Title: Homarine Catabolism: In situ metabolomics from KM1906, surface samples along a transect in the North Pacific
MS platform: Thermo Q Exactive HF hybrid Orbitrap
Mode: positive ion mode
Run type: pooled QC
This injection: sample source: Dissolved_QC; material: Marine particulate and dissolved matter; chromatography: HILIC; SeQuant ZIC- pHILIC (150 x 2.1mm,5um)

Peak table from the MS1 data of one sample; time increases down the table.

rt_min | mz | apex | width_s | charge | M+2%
8.76 | 136.040 | 2.1e4 | 23 | - | -
8.76 | 116.053 | 1.6e4 | 19 | - | -
8.78 | 125.131 | 6.9e4 | 17 | - | -
8.78 | 170.101 | 5.6e4 | 16 | - | -
8.78 | 262.144 | 2.0e4 | 47 | - | -
8.78 | 79.125 | 1.9e4 | 17 | - | -
8.78 | 185.165 | 1.6e4 | 17 | - | -
8.78 | 145.986 | 1.5e4 | 8 | - | -
8.79 | 251.985 | 1.6e4 | 78 | - | -
8.81 | 275.104 | 1.6e4 | 21 | - | -
8.82 | 127.140 | 4.9e4 | 16 | - | -
8.82 | 475.894 | 1.7e4 | 18 | - | -
8.82 | 243.207 | 1.6e4 | 9 | - | -
8.82 | 390.965 | 1.5e4 | 12 | - | -
8.82 | 126.075 | 1.5e4 | 10 | - | -
8.84 | 215.080 | 3.3e4 | 13 | - | -
8.84 | 164.071 | 2.5e4 | 17 | - | -
8.84 | 178.123 | 2.5e4 | 153 | - | -
8.84 | 164.971 | 1.7e4 | 10 | - | -
8.84 | 117.111 | 1.7e4 | 7 | - | -
8.85 | 200.071 | 3.2e4 | 15 | - | -
8.85 | 229.082 | 3.1e4 | 18 | - | -
8.85 | 123.056 | 2.8e4 | 44 | - | -
8.85 | 170.129 | 1.8e4 | 7 | - | -
8.87 | 112.062 | 7.9e4 | 20 | - | -
8.87 | 107.061 | 1.9e4 | 33 | - | -
8.87 | 366.374 | 1.8e4 | 10 | - | -
8.87 | 142.004 | 1.5e4 | 52 | - | -
8.87 | 84.081 | 1.5e4 | 33 | - | -
8.89 | 225.131 | 3.6e4 | 14 | - | -
8.89 | 115.051 | 1.6e4 | 22 | - | -
8.90 | 116.127 | 1.9e4 | 23 | - | -
8.90 | 318.939 | 1.7e4 | 30 | - | -
8.90 | 230.175 | 1.5e4 | 26 | - | -
8.92 | 123.117 | 1.7e4 | 5 | - | -
8.92 | 208.170 | 1.5e4 | 11 | - | -
8.93 | 235.042 | 3.4e4 | 13 | - | -
8.95 | 144.928 | 7.6e4 | 40 | - | -
8.95 | 230.049 | 7.3e4 | 18 | - | -
8.95 | 127.051 | 7.1e4 | 18 | - | -
8.95 | 315.921 | 2.3e4 | 24 | - | -
8.95 | 340.349 | 1.9e4 | 57 | - | -
8.95 | 438.830 | 1.7e4 | 30 | - | -
8.95 | 71.069 | 1.7e4 | 9 | - | -
8.95 | 152.057 | 1.6e4 | 13 | - | -
8.95 | 255.021 | 1.5e4 | 12 | - | -
8.97 | 213.060 | 7.2e4 | 16 | - | -
8.97 | 234.918 | 4.1e4 | 29 | - | -
8.97 | 216.097 | 2.6e4 | 11 | - | -
8.97 | 182.048 | 2.3e4 | 69 | - | -
8.97 | 286.118 | 2.0e4 | 62 | - | -
8.97 | 145.986 | 1.9e4 | 19 | - | -
8.97 | 353.906 | 1.8e4 | 26 | - | -
8.97 | 143.107 | 1.6e4 | 5 | - | -
8.97 | 122.072 | 1.5e4 | 36 | - | -
8.97 | 187.144 | 1.5e4 | 23 | - | -
8.97 | 160.023 | 1.5e4 | 27 | - | -
8.98 | 384.359 | 1.7e4 | 44 | - | -
8.98 | 151.097 | 1.7e4 | 15 | - | -
9.00 | 212.074 | 4.9e4 | 15 | - | -
9.00 | 266.101 | 2.0e4 | 25 | - | -
9.00 | 456.884 | 1.8e4 | 24 | - | -
9.00 | 188.948 | 1.7e4 | 13 | - | -
9.00 | 222.950 | 1.6e4 | 6 | - | -
9.00 | 105.069 | 1.5e4 | 28 | - | -
9.01 | 186.186 | 1.6e4 | 56 | - | -
9.01 | 152.128 | 1.6e4 | 26 | - | -
9.01 | 210.930 | 1.5e4 | 27 | - | -
9.01 | 113.060 | 1.5e4 | 23 | - | -
9.03 | 300.885 | 5.9e4 | 33 | - | -
9.03 | 275.928 | 2.5e4 | 29 | - | -
9.03 | 87.064 | 1.7e4 | 19 | - | -
9.03 | 290.035 | 1.5e4 | 13 | - | -
9.03 | 246.099 | 1.5e4 | 7 | - | -
9.04 | 136.062 | 1.9e4 | 18 | - | -
9.04 | 68.050 | 1.7e4 | 19 | - | -
9.04 | 98.061 | 1.5e4 | 10 | - | -
9.06 | 240.919 | 4.6e4 | 35 | - | -
9.06 | 161.092 | 3.2e4 | 19 | - | -
9.06 | 357.880 | 2.0e4 | 31 | - | -
9.06 | 167.107 | 1.6e4 | 6 | - | -
9.07 | 205.947 | 2.0e4 | 10 | - | -
9.07 | 155.118 | 1.6e4 | 34 | - | -
9.07 | 122.007 | 1.6e4 | 25 | - | -
9.09 | 168.946 | 5.5e4 | 30 | - | -
9.09 | 69.045 | 2.3e4 | 47 | - | -
9.09 | 224.992 | 1.6e4 | 12 | - | -
9.09 | 153.077 | 1.5e4 | 8 | - | -
9.09 | 102.034 | 1.5e4 | 12 | - | -
9.11 | 338.870 | 3.1e4 | 33 | - | -
9.11 | 279.903 | 2.9e4 | 35 | - | -
9.11 | 166.975 | 2.5e4 | 33 | - | -
9.11 | 360.324 | 1.8e4 | 7 | - | -
9.11 | 164.141 | 1.7e4 | 13 | - | -
9.11 | 154.059 | 1.7e4 | 21 | - | -
9.11 | 358.878 | 1.5e4 | 23 | - | -
9.12 | 107.967 | 3.7e4 | 41 | - | -
9.12 | 195.000 | 2.9e4 | 15 | - | -
9.12 | 194.103 | 2.6e4 | 24 | - | -
9.12 | 127.087 | 2.3e4 | 21 | - | -
9.12 | 120.102 | 2.3e4 | 19 | - | -
9.12 | 277.099 | 1.6e4 | 7 | - | -
9.14 | 356.881 | 7.5e4 | 39 | - | -
9.14 | 167.079 | 3.9e4 | 14 | - | -
9.14 | 202.922 | 3.3e4 | 32 | - | -
9.14 | 378.863 | 3.2e4 | 30 | - | -
9.14 | 294.973 | 2.6e4 | 30 | - | -
9.14 | 96.958 | 2.4e4 | 33 | - | -
9.14 | 78.956 | 2.3e4 | 40 | - | -
9.14 | 75.094 | 2.2e4 | 196 | - | -
9.14 | 430.025 | 1.9e4 | 35 | - | -
9.14 | 395.054 | 1.9e4 | 11 | - | -
9.14 | 107.050 | 1.8e4 | 10 | - | -
9.14 | 135.017 | 1.8e4 | 11 | - | -
9.14 | 164.971 | 1.8e4 | 18 | - | -
9.14 | 278.996 | 1.7e4 | 8 | - | -
9.14 | 198.128 | 1.6e4 | 16 | - | -
9.15 | 76.104 | 7.6e4 | 17 | - | -
9.15 | 100.040 | 5.6e4 | 20 | - | -
9.15 | 137.984 | 4.8e4 | 33 | - | -
9.15 | 118.050 | 3.5e4 | 16 | - | -
9.15 | 162.929 | 3.3e4 | 32 | - | -
9.15 | 168.066 | 2.6e4 | 14 | - | -
9.15 | 106.075 | 2.1e4 | 83 | - | -
9.15 | 352.910 | 2.0e4 | 34 | - | -
9.15 | 227.538 | 2.0e4 | 20 | - | -
9.15 | 213.094 | 1.9e4 | 23 | - | -
9.15 | 123.067 | 1.8e4 | 8 | - | -
9.15 | 356.280 | 1.8e4 | 39 | - | -
9.15 | 318.028 | 1.7e4 | 6 | - | -
9.15 | 164.982 | 1.7e4 | 39 | - | -
9.15 | 141.091 | 1.6e4 | 62 | - | -
9.17 | 416.848 | 2.9e4 | 32 | - | -
9.17 | 124.112 | 2.5e4 | 20 | - | -
9.17 | 232.061 | 1.8e4 | 11 | - | -
9.17 | 207.071 | 1.5e4 | 7 | - | -
9.18 | 203.956 | 2.8e4 | 13 | - | -
9.18 | 126.067 | 2.4e4 | 111 | - | -
9.18 | 280.900 | 2.4e4 | 36 | - | -
9.18 | 75.097 | 2.2e4 | 10 | - | -
9.18 | 187.127 | 2.1e4 | 61 | - | -
9.18 | 130.134 | 1.7e4 | 47 | - | -
9.18 | 125.038 | 1.6e4 | 21 | - | -
9.20 | 120.096 | 2.7e4 | 17 | - | -
9.20 | 318.939 | 1.9e4 | 20 | - | -
9.20 | 369.136 | 1.8e4 | 7 | - | -
9.20 | 127.076 | 1.6e4 | 83 | - | -
9.20 | 109.077 | 1.6e4 | 11 | - | -
9.20 | 230.085 | 1.5e4 | 37 | - | -
9.21 | 104.108 | 4.9e4 | 39 | - | -
9.21 | 291.069 | 2.3e4 | 42 | - | -
9.21 | 156.077 | 1.8e4 | 6 | - | -
9.21 | 234.134 | 1.8e4 | 71 | - | -
9.21 | 136.062 | 1.5e4 | 25 | - | -
9.23 | 145.097 | 2.4e4 | 23 | - | -
9.23 | 475.894 | 1.8e4 | 43 | - | -
9.23 | 256.118 | 1.7e4 | 14 | - | -
9.25 | 373.095 | 3.5e4 | 21 | - | -
9.25 | 239.128 | 1.7e4 | 12 | - | -
9.25 | 414.840 | 1.7e4 | 5 | - | -
9.25 | 212.165 | 1.7e4 | 62 | - | -
9.26 | 327.078 | 1.8e4 | 6 | - | -
9.28 | 418.153 | 2.3e4 | 16 | - | -
9.28 | 128.107 | 2.0e4 | 40 | - | -
9.28 | 278.893 | 1.5e4 | 9 | - | -
9.28 | 120.941 | 1.5e4 | 4 | - | -
9.29 | 101.080 | 1.6e4 | 19 | - | -
9.31 | 113.043 | 2.6e4 | 14 | - | -
9.32 | 157.170 | 1.7e4 | 16 | - | -
9.34 | 212.074 | 4.7e4 | 4 | - | -
9.34 | 258.818 | 2.2e4 | 23 | - | -
9.34 | 222.950 | 2.0e4 | 57 | - | -
9.34 | 288.156 | 1.8e4 | 11 | - | -
9.34 | 138.055 | 1.8e4 | 20 | - | -
9.34 | 106.053 | 1.8e4 | 38 | - | -
9.34 | 136.076 | 1.6e4 | 30 | - | -
9.36 | 254.824 | 2.7e4 | 17 | - | -
9.36 | 458.847 | 2.7e4 | 32 | - | -
9.36 | 115.051 | 2.4e4 | 33 | - | -
9.36 | 124.040 | 2.1e4 | 17 | - | -
9.36 | 104.024 | 2.0e4 | 21 | - | -
9.36 | 227.541 | 1.9e4 | 12 | - | -
9.36 | 218.212 | 1.9e4 | 20 | - | -
9.36 | 251.985 | 1.7e4 | 50 | - | -
9.36 | 216.160 | 1.7e4 | 23 | - | -
9.36 | 202.108 | 1.6e4 | 14 | - | -
9.36 | 334.311 | 1.5e4 | 10 | - | -
9.37 | 407.954 | 2.8e4 | 19 | - | -
9.37 | 416.216 | 1.7e4 | 18 | - | -
9.37 | 92.071 | 1.6e4 | 25 | - | -
9.39 | 294.033 | 4.5e4 | 30 | - | -
9.39 | 256.821 | 4.5e4 | 24 | - | -
9.39 | 226.108 | 4.0e4 | 33 | - | -
9.39 | 351.992 | 3.7e4 | 28 | - | -
9.39 | 98.985 | 2.9e4 | 129 | - | -
9.39 | 184.061 | 2.3e4 | 27 | - | -
9.39 | 219.941 | 2.1e4 | 18 | - | -
9.39 | 123.056 | 1.5e4 | 29 | - | -
9.40 | 349.995 | 5.4e4 | 27 | - | -
9.40 | 244.118 | 5.4e4 | 89 | - | -
9.40 | 244.061 | 2.9e4 | 25 | - | -
9.40 | 182.081 | 2.3e4 | 17 | - | -
9.40 | 221.938 | 2.0e4 | 21 | - | -
9.40 | 188.948 | 1.5e4 | 14 | - | -
9.42 | 196.865 | 4.6e4 | 24 | - | -
9.42 | 409.951 | 2.8e4 | 21 | - | -
9.42 | 216.940 | 2.2e4 | 20 | - | -
9.42 | 130.050 | 1.5e4 | 15 | - | -
9.43 | 194.045 | 2.5e4 | 17 | - | -
9.43 | 196.955 | 1.7e4 | 8 | - | -
9.43 | 115.087 | 1.6e4 | 23 | - | -
9.43 | 183.102 | 1.5e4 | 11 | - | -
9.45 | 198.011 | 5.8e4 | 23 | - | -
9.45 | 148.035 | 5.6e4 | 30 | - | -
9.45 | 257.153 | 4.9e4 | 20 | - | -
9.45 | 157.097 | 2.6e4 | 17 | - | -
9.45 | 174.994 | 2.5e4 | 18 | - | -
9.45 | 153.091 | 2.2e4 | 73 | - | -
9.45 | 107.061 | 1.6e4 | 19 | - | -
9.45 | 154.086 | 1.6e4 | 10 | - | -
9.47 | 156.984 | 4.6e4 | 25 | - | -
9.47 | 96.922 | 4.0e4 | 28 | - | -
9.47 | 214.943 | 3.8e4 | 22 | - | -
9.47 | 158.981 | 2.2e4 | 21 | - | -
9.47 | 241.004 | 1.9e4 | 47 | - | -
9.47 | 376.898 | 1.8e4 | 17 | - | -
9.47 | 147.081 | 1.8e4 | 31 | - | -
9.47 | 98.919 | 1.5e4 | 21 | - | -
9.47 | 312.230 | 1.5e4 | 11 | - | -
9.47 | 125.082 | 1.5e4 | 74 | - | -
9.48 | 209.988 | 1.7e4 | 14 | - | -
9.48 | 192.123 | 1.5e4 | 8 | - | -
9.48 | 222.113 | 1.5e4 | 21 | - | -
9.50 | 198.862 | 4.9e4 | 26 | - | -
9.50 | 121.975 | 3.9e4 | 23 | - | -
9.50 | 205.993 | 2.9e4 | 25 | - | -
9.50 | 173.916 | 2.0e4 | 21 | - | -
9.50 | 520.356 | 2.0e4 | 24 | - | -
9.50 | 115.958 | 1.6e4 | 19 | - | -
9.50 | 291.831 | 1.6e4 | 14 | - | -
9.50 | 113.060 | 1.5e4 | 10 | - | -
9.51 | 140.904 | 5.5e4 | 25 | - | -
9.51 | 147.077 | 3.5e4 | 17 | - | -
9.51 | 233.872 | 3.2e4 | 19 | - | -
9.51 | 166.087 | 2.9e4 | 21 | - | -
9.51 | 200.008 | 2.4e4 | 26 | - | -
9.51 | 263.952 | 1.8e4 | 16 | - | -
9.51 | 312.872 | 1.6e4 | 27 | - | -
9.55 | 138.907 | 7.6e4 | 25 | - | -
9.55 | 143.082 | 5.1e4 | 23 | - | -
9.55 | 231.875 | 2.6e4 | 18 | - | -
9.55 | 289.176 | 2.3e4 | 57 | - | -
9.55 | 89.060 | 1.6e4 | 44 | - | -
9.55 | 247.129 | 1.5e4 | 11 | - | -
9.56 | 232.061 | 1.9e4 | 16 | - | -
9.56 | 200.860 | 1.9e4 | 23 | - | -
9.56 | 160.023 | 1.6e4 | 53 | - | -
9.56 | 262.144 | 1.6e4 | 12 | - | -
9.56 | 343.155 | 1.5e4 | 26 | - | -
9.56 | 314.780 | 1.5e4 | 23 | - | -
9.58 | 516.806 | 2.0e4 | 14 | - | -
9.58 | 189.015 | 1.6e4 | 8 | - | -
9.58 | 142.004 | 1.6e4 | 15 | - | -
9.59 | 198.918 | 1.6e4 | 23 | - | -
9.61 | 133.061 | 1.5e4 | 28 | - | -
9.61 | 213.160 | 1.5e4 | 7 | - | -
9.63 | 145.061 | 2.9e4 | 17 | - | -
9.63 | 182.033 | 1.5e4 | 7 | - | -
9.64 | 146.001 | 2.7e4 | 14 | - | -
9.64 | 334.854 | 1.5e4 | 8 | - | -
9.64 | 141.984 | 1.5e4 | 22 | - | -
9.66 | 141.030 | 2.2e4 | 13 | - | -
9.66 | 160.097 | 2.1e4 | 43 | - | -
9.66 | 120.941 | 2.0e4 | 7 | - | -
9.66 | 414.840 | 2.0e4 | 14 | - | -
9.66 | 202.180 | 2.0e4 | 96 | - | -
9.66 | 311.905 | 1.7e4 | 31 | - | -
9.66 | 371.327 | 1.5e4 | 9 | - | -
9.67 | 276.895 | 4.0e4 | 21 | - | -
9.67 | 336.862 | 2.8e4 | 17 | - | -
9.67 | 278.893 | 2.1e4 | 13 | - | -
9.67 | 284.295 | 2.0e4 | 73 | - | -
9.67 | 354.873 | 1.7e4 | 10 | - | -
9.67 | 154.086 | 1.6e4 | 9 | - | -
9.67 | 105.034 | 1.4e4 | 15 | - | -
9.69 | 476.858 | 1.8e4 | 21 | - | -
9.69 | 116.127 | 1.6e4 | 14 | - | -
9.69 | 436.343 | 1.5e4 | 20 | - | -
9.71 | 151.062 | 4.4e4 | 19 | - | -
9.71 | 124.040 | 2.0e4 | 34 | - | -
9.71 | 173.092 | 1.5e4 | 13 | - | -
9.71 | 155.950 | 1.5e4 | 9 | - | -
9.74 | 142.080 | 1.7e4 | 41 | - | -
9.75 | 130.123 | 2.0e4 | 7 | - | -
9.75 | 143.107 | 1.8e4 | 15 | - | -
9.77 | 183.161 | 3.4e4 | 93 | - | -
9.77 | 210.930 | 2.0e4 | 17 | - | -
9.77 | 137.052 | 1.9e4 | 16 | - | -
9.77 | 473.898 | 1.8e4 | 40 | - | -
9.77 | 420.333 | 1.7e4 | 136 | - | -
9.78 | 91.051 | 2.6e4 | 16 | - | -
9.78 | 141.955 | 2.2e4 | 7 | - | -
9.78 | 251.223 | 1.4e4 | 7 | - | -
9.80 | 96.056 | 7.5e4 | 11 | - | -
9.80 | 85.052 | 6.3e4 | 8 | - | -
9.80 | 120.056 | 5.7e4 | 12 | - | -
9.80 | 69.046 | 4.6e4 | 18 | - | -
9.80 | 123.056 | 3.9e4 | 15 | - | -
9.80 | 260.151 | 3.8e4 | 23 | - | -
9.80 | 187.144 | 3.6e4 | 22 | - | -
9.80 | 178.108 | 3.5e4 | 23 | - | -
9.80 | 86.097 | 3.4e4 | 21 | - | -
9.80 | 144.081 | 2.8e4 | 18 | - | -
9.80 | 106.066 | 2.8e4 | 18 | - | -
9.80 | 97.051 | 2.8e4 | 23 | - | -
9.80 | 166.975 | 2.0e4 | 16 | - | -
9.80 | 122.072 | 1.8e4 | 59 | - | -
9.80 | 136.062 | 1.8e4 | 57 | - | -
9.80 | 115.087 | 1.7e4 | 12 | - | -
9.80 | 115.076 | 1.7e4 | 66 | - | -
9.80 | 105.068 | 1.6e4 | 45 | - | -
9.80 | 116.053 | 1.5e4 | 44 | - | -
9.82 | 96.045 | 8.4e4 | 16 | - | -
9.82 | 236.073 | 6.6e4 | 136 | - | -
9.82 | 128.057 | 3.1e4 | 7 | - | -
9.82 | 107.061 | 3.1e4 | 14 | - | -
9.82 | 266.101 | 2.4e4 | 50 | - | -
9.82 | 187.127 | 2.4e4 | 45 | - | -
9.82 | 113.071 | 2.3e4 | 36 | - | -
9.82 | 198.128 | 1.6e4 | 26 | - | -
9.82 | 153.077 | 1.5e4 | 34 | - | -
9.82 | 224.071 | 1.5e4 | 27 | - | -
9.83 | 256.059 | 3.2e4 | 53 | - | -
9.83 | 101.060 | 2.3e4 | 130 | - | -
9.83 | 97.065 | 2.1e4 | 77 | - | -
9.83 | 73.040 | 2.0e4 | 14 | - | -
9.83 | 277.098 | 2.0e4 | 33 | - | -
9.83 | 114.067 | 1.9e4 | 18 | - | -
9.83 | 369.135 | 1.7e4 | 18 | - | -
9.83 | 106.075 | 1.6e4 | 27 | - | -
9.83 | 286.118 | 1.5e4 | 8 | - | -
9.83 | 219.936 | 1.5e4 | 16 | - | -
9.85 | 84.056 | 4.0e4 | 16 | - | -
9.85 | 145.097 | 2.0e4 | 28 | - | -
9.85 | 125.082 | 1.6e4 | 9 | - | -
9.86 | 179.074 | 5.2e4 | 13 | - | -
9.86 | 73.085 | 2.2e4 | 16 | - | -
9.86 | 148.112 | 2.0e4 | 64 | - | -
9.86 | 101.080 | 1.9e4 | 30 | - | -
9.86 | 390.965 | 1.7e4 | 20 | - | -
9.86 | 72.045 | 1.5e4 | 46 | - | -
9.88 | 261.121 | 4.4e4 | 140 | - | -
9.88 | 136.047 | 3.6e4 | 16 | - | -
9.88 | 128.107 | 2.1e4 | 14 | - | -
9.88 | 154.059 | 1.6e4 | 27 | - | -
9.88 | 175.108 | 1.5e4 | 11 | - | -
9.88 | 343.154 | 1.5e4 | 56 | - | -
9.90 | 109.077 | 2.0e4 | 38 | - | -
9.90 | 445.166 | 2.0e4 | 14 | - | -
9.90 | 340.349 | 2.0e4 | 36 | - | -
9.90 | 381.298 | 1.8e4 | 15 | - | -
9.90 | 140.144 | 1.6e4 | 57 | - | -
9.90 | 138.055 | 1.5e4 | 19 | - | -
9.90 | 184.035 | 1.5e4 | 10 | - | -
9.91 | 101.108 | 4.1e4 | 127 | - | -
9.91 | 182.048 | 2.1e4 | 77 | - | -
9.91 | 96.033 | 2.0e4 | 28 | - | -
9.91 | 479.865 | 1.9e4 | 13 | - | -
9.91 | 63.027 | 1.8e4 | 14 | - | -
9.91 | 155.118 | 1.8e4 | 46 | - | -
9.91 | 230.065 | 1.7e4 | 30 | - | -
9.93 | 107.967 | 3.8e4 | 122 | - | -
9.93 | 188.027 | 2.3e4 | 52 | - | -
9.93 | 274.910 | 2.3e4 | 23 | - | -
9.93 | 198.149 | 2.0e4 | 245 | - | -
9.93 | 111.081 | 2.0e4 | 31 | - | -
9.93 | 332.186 | 1.8e4 | 13 | - | -
9.93 | 68.050 | 1.7e4 | 30 | - | -
9.93 | 122.081 | 1.5e4 | 27 | - | -
9.94 | 224.113 | 1.8e4 | 18 | - | -
9.94 | 209.013 | 1.6e4 | 25 | - | -
9.94 | 282.031 | 1.6e4 | 33 | - | -
9.94 | 158.081 | 1.6e4 | 9 | - | -
9.94 | 164.971 | 1.5e4 | 11 | - | -
9.96 | 117.103 | 1.8e4 | 130 | - | -
9.96 | 115.087 | 1.7e4 | 75 | - | -
9.97 | 319.001 | 1.7e4 | 10 | - | -
9.97 | 207.028 | 1.5e4 | 6 | - | -
9.99 | 141.074 | 5.5e4 | 10 | - | -
9.99 | 166.054 | 4.6e4 | 16 | - | -
9.99 | 186.186 | 1.9e4 | 77 | - | -
9.99 | 188.092 | 1.9e4 | 11 | - | -
9.99 | 188.036 | 1.6e4 | 14 | - | -
9.99 | 99.092 | 1.5e4 | 9 | - | -
10.00 | 253.029 | 2.7e4 | 15 | - | -
10.00 | 157.170 | 1.6e4 | 27 | - | -
10.00 | 174.113 | 1.6e4 | 14 | - | -
10.00 | 141.091 | 1.5e4 | 20 | - | -
10.00 | 125.082 | 1.5e4 | 19 | - | -
10.02 | 244.061 | 2.0e4 | 30 | - | -
